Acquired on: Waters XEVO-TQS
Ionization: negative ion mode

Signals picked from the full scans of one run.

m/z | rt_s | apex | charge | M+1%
208.867 | 555 | 1.7e6 | - | -
170.317 | 555 | 1.4e6 | - | -
196.188 | 555 | 1.2e6 | - | -
283.596 | 555 | 8.3e5 | - | -
283.148 | 557 | 2.4e6 | - | -
273.543 | 557 | 2.4e6 | - | -
283.468 | 557 | 2.3e6 | - | -
273.415 | 557 | 1.9e6 | - | -
196.060 | 557 | 1.8e6 | - | -
362.419 | 557 | 1.8e6 | - | -
236.979 | 557 | 1.5e6 | - | -
217.320 | 557 | 1.3e6 | - | -
208.803 | 557 | 1.2e6 | - | -
182.996 | 559 | 1.5e6 | - | -
286.990 | 561 | 1.7e6 | - | -
216.872 | 561 | 1.4e6 | - | -
273.735 | 563 | 2.2e6 | - | -
254.781 | 563 | 1.8e6 | - | -
188.824 | 563 | 1.3e6 | - | -
255.229 | 565 | 2.7e6 | - | -
262.529 | 565 | 1.8e6 | - | -
216.936 | 565 | 1.5e6 | - | -
216.552 | 565 | 1.3e6 | - | -
219.626 | 567 | 1.9e6 | - | -
169.740 | 567 | 1.8e6 | - | -
282.828 | 567 | 1.5e6 | - | -
183.188 | 567 | 1.4e6 | - | -
262.465 | 567 | 1.3e6 | - | -
283.404 | 567 | 1.3e6 | - | -
183.060 | 567 | 1.3e6 | - | -
246.649 | 567 | 1.1e6 | - | -
287.118 | 567 | 1.1e6 | - | -
314.716 | 567 | 1.0e6 | - | -
169.612 | 569 | 4.3e6 | - | -
168.331 | 569 | 4.1e6 | - | -
170.189 | 569 | 3.2e6 | - | -
219.562 | 569 | 3.1e6 | - | -
170.060 | 569 | 3.0e6 | - | -
58.370 | 569 | 2.7e6 | - | -
169.868 | 569 | 2.4e6 | - | -
169.676 | 569 | 2.3e6 | - | -
286.862 | 569 | 2.1e6 | - | -
119.340 | 569 | 2.1e6 | - | -
233.521 | 569 | 2.0e6 | - | -
235.122 | 569 | 2.0e6 | - | -
169.996 | 569 | 1.9e6 | - | -
62.021 | 569 | 1.8e6 | - | -
182.548 | 569 | 1.2e6 | - | -
173.519 | 571 | 3.2e6 | - | -
173.647 | 571 | 2.2e6 | - | -
77.072 | 571 | 2.0e6 | - | -
217.064 | 571 | 1.9e6 | - | -
209.252 | 571 | 1.7e6 | - | -
61.957 | 571 | 1.6e6 | - | -
310.490 | 571 | 1.6e6 | - | -
216.680 | 571 | 1.4e6 | - | -
269.061 | 571 | 1.3e6 | - | -
62.149 | 571 | 1.1e6 | - | -
213.478 | 573 | 4.5e6 | - | -
219.498 | 573 | 3.9e6 | - | -
163.016 | 573 | 3.8e6 | - | -
119.148 | 573 | 3.7e6 | - | -
218.601 | 573 | 3.6e6 | - | -
168.267 | 573 | 3.0e6 | - | -
195.996 | 573 | 2.0e6 | - | -
119.276 | 573 | 2.0e6 | - | -
235.250 | 573 | 1.8e6 | - | -
157.125 | 573 | 1.7e6 | - | -
61.701 | 573 | 1.7e6 | - | -
61.765 | 573 | 1.6e6 | - | -
233.649 | 573 | 1.5e6 | - | -
219.818 | 573 | 1.5e6 | - | -
202.976 | 573 | 1.4e6 | - | -
62.213 | 573 | 1.3e6 | - | -
235.378 | 573 | 1.2e6 | - | -
218.537 | 573 | 1.2e6 | - | -
263.746 | 573 | 1.1e6 | - | -
273.351 | 573 | 1.0e6 | - | -
162.952 | 575 | 3.3e6 | - | -
233.457 | 575 | 2.6e6 | - | -
310.618 | 575 | 2.3e6 | - | -
244.600 | 575 | 2.2e6 | - | -
62.085 | 575 | 2.1e6 | - | -
286.926 | 575 | 1.6e6 | - | -
316.637 | 575 | 1.4e6 | - | -
183.252 | 575 | 1.2e6 | - | -
269.317 | 575 | 1.0e6 | - | -
95.068 | 577 | 3.5e6 | - | -
233.585 | 577 | 3.3e6 | - | -
95.196 | 577 | 3.1e6 | - | -
174.223 | 577 | 2.5e6 | - | -
76.751 | 577 | 1.6e6 | - | -
272.583 | 577 | 1.5e6 | - | -
76.816 | 577 | 1.3e6 | - | -
287.438 | 577 | 9.6e5 | - | -
118.572 | 579 | 1.9e6 | - | -
334.630 | 579 | 1.1e6 | - | -
362.419 | 581 | 1.6e6 | - | -
212.390 | 581 | 1.5e6 | - | -
177.809 | 581 | 1.3e6 | - | -
334.694 | 581 | 1.1e6 | - | -
234.418 | 581 | 1.0e6 | - | -
196.828 | 583 | 1.3e6 | - | -
174.351 | 583 | 1.2e6 | - | -
217.320 | 585 | 1.2e6 | - | -
282.956 | 587 | 1.9e6 | - | -
217.192 | 589 | 1.8e6 | - | -
283.212 | 589 | 1.3e6 | - | -
234.354 | 591 | 1.1e6 | - | -
311.002 | 593 | 2.9e6 | - | -
